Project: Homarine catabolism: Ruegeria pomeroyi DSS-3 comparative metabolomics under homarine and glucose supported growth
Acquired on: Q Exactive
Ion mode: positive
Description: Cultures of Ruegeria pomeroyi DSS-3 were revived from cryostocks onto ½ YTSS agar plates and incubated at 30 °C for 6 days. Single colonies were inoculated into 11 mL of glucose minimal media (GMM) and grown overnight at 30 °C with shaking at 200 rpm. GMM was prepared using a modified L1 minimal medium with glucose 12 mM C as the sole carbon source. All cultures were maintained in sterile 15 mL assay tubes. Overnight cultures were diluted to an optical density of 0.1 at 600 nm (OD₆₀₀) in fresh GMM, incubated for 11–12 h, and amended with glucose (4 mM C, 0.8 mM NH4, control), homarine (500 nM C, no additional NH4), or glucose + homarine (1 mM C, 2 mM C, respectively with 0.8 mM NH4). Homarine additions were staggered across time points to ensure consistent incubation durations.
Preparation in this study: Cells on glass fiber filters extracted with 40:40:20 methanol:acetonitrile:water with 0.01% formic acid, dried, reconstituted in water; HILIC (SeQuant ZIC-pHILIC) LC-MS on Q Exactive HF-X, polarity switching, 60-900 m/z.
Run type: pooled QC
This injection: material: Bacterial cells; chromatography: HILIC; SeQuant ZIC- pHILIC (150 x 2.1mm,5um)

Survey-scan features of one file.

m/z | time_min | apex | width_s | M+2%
180.102 | 5.74 | 2.6e4 | 11 | -
76.076 | 5.74 | 2.5e4 | 25 | -
371.327 | 5.74 | 2.0e4 | 35 | -
227.288 | 5.74 | 1.8e4 | 13 | -
681.484 | 5.74 | 1.8e4 | 13 | -
105.074 | 5.76 | 1.1e5 | 259 | -
229.199 | 5.76 | 3.2e4 | 35 | -
141.508 | 5.76 | 2.4e4 | 13 | -
275.104 | 5.76 | 2.3e4 | 15 | -
474.894 | 5.77 | 3.0e4 | 7 | -
445.165 | 5.77 | 2.5e4 | 66 | -
164.107 | 5.77 | 2.4e4 | 10 | -
72.045 | 5.77 | 2.1e4 | 18 | -
262.125 | 5.79 | 2.7e4 | 22 | -
212.033 | 5.79 | 2.3e4 | 13 | -
102.034 | 5.79 | 2.0e4 | 8 | -
100.087 | 5.79 | 1.7e4 | 12 | -
103.956 | 5.79 | 1.7e4 | 46 | -
67.030 | 5.80 | 2.7e4 | 19 | -
166.072 | 5.80 | 2.7e4 | 13 | -
438.379 | 5.80 | 2.5e4 | 7 | -
537.166 | 5.82 | 4.3e4 | 14 | -
392.288 | 5.82 | 3.0e4 | 18 | -
383.399 | 5.82 | 2.4e4 | 33 | -
275.175 | 5.83 | 3.4e4 | 14 | -
420.332 | 5.83 | 2.8e4 | 51 | -
302.147 | 5.83 | 2.5e4 | 24 | -
250.178 | 5.83 | 2.0e4 | 39 | -
121.084 | 5.85 | 5.4e4 | 24 | -
280.166 | 5.85 | 2.8e4 | 33 | -
228.232 | 5.85 | 2.6e4 | 24 | -
383.218 | 5.85 | 2.6e4 | 5 | -
360.324 | 5.85 | 2.2e4 | 16 | -
85.077 | 5.88 | 8.5e4 | 7 | -
93.041 | 5.88 | 8.1e4 | 135 | -
343.296 | 5.90 | 7.6e4 | 79 | -
336.326 | 5.90 | 6.1e4 | 207 | -
152.057 | 5.90 | 3.3e4 | 8 | -
275.104 | 5.90 | 2.8e4 | 12 | -
147.080 | 5.90 | 2.7e4 | 25 | -
218.937 | 5.90 | 2.4e4 | 9 | -
89.108 | 5.90 | 2.3e4 | 13 | -
164.136 | 5.90 | 2.3e4 | 36 | -
193.134 | 5.91 | 4.1e4 | 39 | -
278.211 | 5.91 | 3.2e4 | 15 | -
103.055 | 5.93 | 4.1e4 | 31 | -
199.170 | 5.93 | 3.2e4 | 16 | -
278.203 | 5.93 | 3.0e4 | 6 | -
172.097 | 5.93 | 2.9e4 | 10 | -
397.270 | 5.93 | 2.2e4 | 13 | -
400.244 | 5.95 | 4.1e4 | 28 | -
335.158 | 5.95 | 3.3e4 | 6 | -
64.017 | 5.96 | 1.2e5 | 69 | -
105.045 | 5.96 | 8.9e4 | 175 | -
329.280 | 5.96 | 4.4e4 | 22 | -
192.175 | 5.96 | 4.3e4 | 44 | -
243.207 | 5.96 | 3.6e4 | 15 | -
371.328 | 5.96 | 3.1e4 | 7 | -
315.301 | 5.98 | 5.9e4 | 11 | -
141.043 | 5.98 | 4.9e4 | 15 | -
400.888 | 5.98 | 4.7e4 | 120 | -
137.107 | 5.98 | 4.1e4 | 26 | -
179.163 | 5.98 | 3.6e4 | 73 | -
60.058 | 5.99 | 1.3e5 | 24 | -
492.324 | 5.99 | 7.8e4 | 262 | -
339.264 | 5.99 | 7.3e4 | 41 | -
227.284 | 5.99 | 5.1e4 | 20 | -
67.042 | 5.99 | 4.5e4 | 22 | -
396.395 | 5.99 | 4.2e4 | 16 | -
158.118 | 5.99 | 3.3e4 | 7 | -
156.139 | 5.99 | 2.8e4 | 23 | -
79.042 | 5.99 | 2.1e4 | 13 | -
316.189 | 6.01 | 1.1e5 | 186 | -
212.144 | 6.01 | 6.2e4 | 241 | -
140.959 | 6.01 | 4.8e4 | 30 | -
240.142 | 6.02 | 9.4e4 | 158 | -
140.641 | 6.02 | 8.2e4 | 10 | -
141.508 | 6.02 | 7.5e4 | 15 | -
290.269 | 6.02 | 6.0e4 | 36 | -
151.131 | 6.02 | 5.3e4 | 43 | -
78.035 | 6.02 | 4.9e4 | 19 | -
86.097 | 6.02 | 4.6e4 | 7 | -
107.061 | 6.02 | 4.1e4 | 27 | -
145.097 | 6.04 | 1.4e5 | 4 | -
151.097 | 6.04 | 1.3e5 | 5 | -
294.207 | 6.04 | 1.2e5 | 42 | -
111.056 | 6.04 | 1.1e5 | 5 | -
119.061 | 6.04 | 9.6e4 | 17 | -
129.066 | 6.04 | 9.5e4 | 6 | -
88.051 | 6.04 | 9.2e4 | 4 | -
127.087 | 6.04 | 9.2e4 | 6 | -
113.046 | 6.04 | 9.1e4 | 7 | -
96.045 | 6.04 | 9.0e4 | 16 | -
111.092 | 6.04 | 8.6e4 | 5 | -
125.071 | 6.04 | 8.3e4 | 22 | -
274.274 | 6.04 | 6.9e4 | 136 | -
69.046 | 6.04 | 6.7e4 | 17 | -
139.123 | 6.04 | 6.1e4 | 59 | -
109.076 | 6.04 | 5.9e4 | 6 | -
227.281 | 6.04 | 5.7e4 | 15 | -
198.128 | 6.04 | 5.5e4 | 11 | -
196.108 | 6.04 | 5.1e4 | 22 | -
232.119 | 6.04 | 4.8e4 | 10 | -
163.056 | 6.04 | 4.4e4 | 19 | -
139.050 | 6.04 | 4.2e4 | 37 | -
313.144 | 6.05 | 5.8e4 | 94 | -
161.096 | 6.07 | 7.7e4 | 351 | -
133.076 | 6.07 | 3.3e4 | 19 | -
138.092 | 6.08 | 1.1e5 | 50 | -
128.131 | 6.08 | 1.0e5 | 24 | -
220.133 | 6.08 | 9.2e4 | 363 | -
201.137 | 6.08 | 5.6e4 | 20 | -
313.176 | 6.08 | 5.5e4 | 61 | -
384.359 | 6.08 | 4.9e4 | 113 | -
241.155 | 6.10 | 1.2e5 | 302 | -
80.050 | 6.10 | 9.4e4 | 12 | -
66.035 | 6.10 | 5.3e4 | 43 | -
96.077 | 6.10 | 4.2e4 | 23 | -
211.169 | 6.10 | 2.7e4 | 26 | -
493.327 | 6.12 | 3.3e4 | 9 | -
392.288 | 6.12 | 2.7e4 | 13 | -
258.279 | 6.12 | 2.1e4 | 49 | -
79.042 | 6.12 | 2.1e4 | 12 | -
148.112 | 6.13 | 5.0e4 | 15 | -
195.027 | 6.13 | 4.0e4 | 25 | -
143.154 | 6.13 | 3.8e4 | 15 | -
165.147 | 6.13 | 2.9e4 | 13 | -
277.095 | 6.15 | 5.1e4 | 24 | -
116.107 | 6.15 | 5.1e4 | 31 | -
195.123 | 6.15 | 5.0e4 | 6 | -
405.200 | 6.15 | 3.9e4 | 9 | -
298.115 | 6.15 | 3.7e4 | 7 | -
107.071 | 6.15 | 3.3e4 | 22 | -
537.167 | 6.16 | 3.4e4 | 15 | -
680.480 | 6.16 | 3.3e4 | 170 | -
189.139 | 6.16 | 3.0e4 | 8 | -
171.138 | 6.16 | 2.9e4 | 34 | -
154.087 | 6.18 | 3.0e4 | 8 | -
104.037 | 6.18 | 2.9e4 | 73 | -
96.056 | 6.18 | 2.6e4 | 11 | -
220.170 | 6.18 | 2.0e4 | 11 | -
330.264 | 6.18 | 1.9e4 | 69 | -
149.060 | 6.20 | 3.4e4 | 9 | -
124.041 | 6.20 | 2.0e4 | 7 | -
380.337 | 6.20 | 1.9e4 | 13 | -
394.353 | 6.21 | 2.5e4 | 10 | -
438.379 | 6.21 | 1.7e4 | 63 | -
171.085 | 6.23 | 2.7e4 | 19 | -
420.332 | 6.23 | 2.7e4 | 11 | -
193.159 | 6.23 | 2.5e4 | 18 | -
140.011 | 6.23 | 2.5e4 | 8 | -
316.285 | 6.24 | 3.1e4 | 25 | -
243.207 | 6.24 | 3.1e4 | 69 | -
167.107 | 6.24 | 2.0e4 | 9 | -
186.222 | 6.24 | 1.9e4 | 54 | -
306.181 | 6.24 | 1.7e4 | 42 | -
391.961 | 6.24 | 1.7e4 | 33 | -
108.069 | 6.24 | 1.6e4 | 18 | -
132.056 | 6.24 | 1.6e4 | 23 | -
244.264 | 6.26 | 4.3e4 | 42 | -
163.076 | 6.26 | 3.9e4 | 153 | -
275.175 | 6.26 | 2.3e4 | 44 | -
217.107 | 6.26 | 2.2e4 | 17 | -
218.154 | 6.26 | 2.0e4 | 7 | -
152.107 | 6.26 | 2.0e4 | 65 | -
397.270 | 6.26 | 1.9e4 | 60 | -
228.123 | 6.26 | 1.8e4 | 30 | -
288.253 | 6.28 | 1.7e4 | 42 | -
240.171 | 6.28 | 1.6e4 | 50 | -
317.192 | 6.29 | 2.1e4 | 46 | -
398.374 | 6.29 | 1.9e4 | 11 | -
280.165 | 6.29 | 1.9e4 | 42 | -
197.129 | 6.31 | 2.3e4 | 42 | -
332.186 | 6.31 | 2.2e4 | 38 | -
97.065 | 6.31 | 2.1e4 | 38 | -
396.916 | 6.31 | 2.0e4 | 64 | -
367.332 | 6.31 | 1.7e4 | 32 | -
208.170 | 6.32 | 3.5e4 | 71 | -
319.055 | 6.34 | 2.5e4 | 78 | -
98.097 | 6.34 | 1.7e4 | 39 | -
139.050 | 6.35 | 3.4e4 | 8 | -
342.203 | 6.35 | 1.9e4 | 42 | -
137.082 | 6.40 | 2.1e4 | 8 | -
122.547 | 6.45 | 1.7e4 | 44 | -
139.050 | 6.47 | 3.7e4 | 6 | -
121.089 | 6.52 | 1.6e4 | 40 | -
133.064 | 6.57 | 2.9e4 | 6 | -
151.123 | 6.58 | 1.6e4 | 38 | -
340.348 | 6.60 | 1.6e4 | 48 | -
93.022 | 6.63 | 3.4e4 | 87 | -
112.062 | 6.65 | 3.9e4 | 14 | -
124.041 | 6.65 | 2.2e4 | 14 | -
126.103 | 6.65 | 1.7e4 | 7 | -
224.165 | 6.66 | 1.7e4 | 52 | -
74.061 | 6.68 | 6.6e4 | 17 | -
186.113 | 6.71 | 1.8e4 | 38 | -
371.327 | 6.73 | 1.9e4 | 60 | -
172.170 | 6.74 | 2.2e4 | 43 | -
133.064 | 6.76 | 2.8e4 | 19 | -
159.028 | 6.82 | 9.0e4 | 20 | -
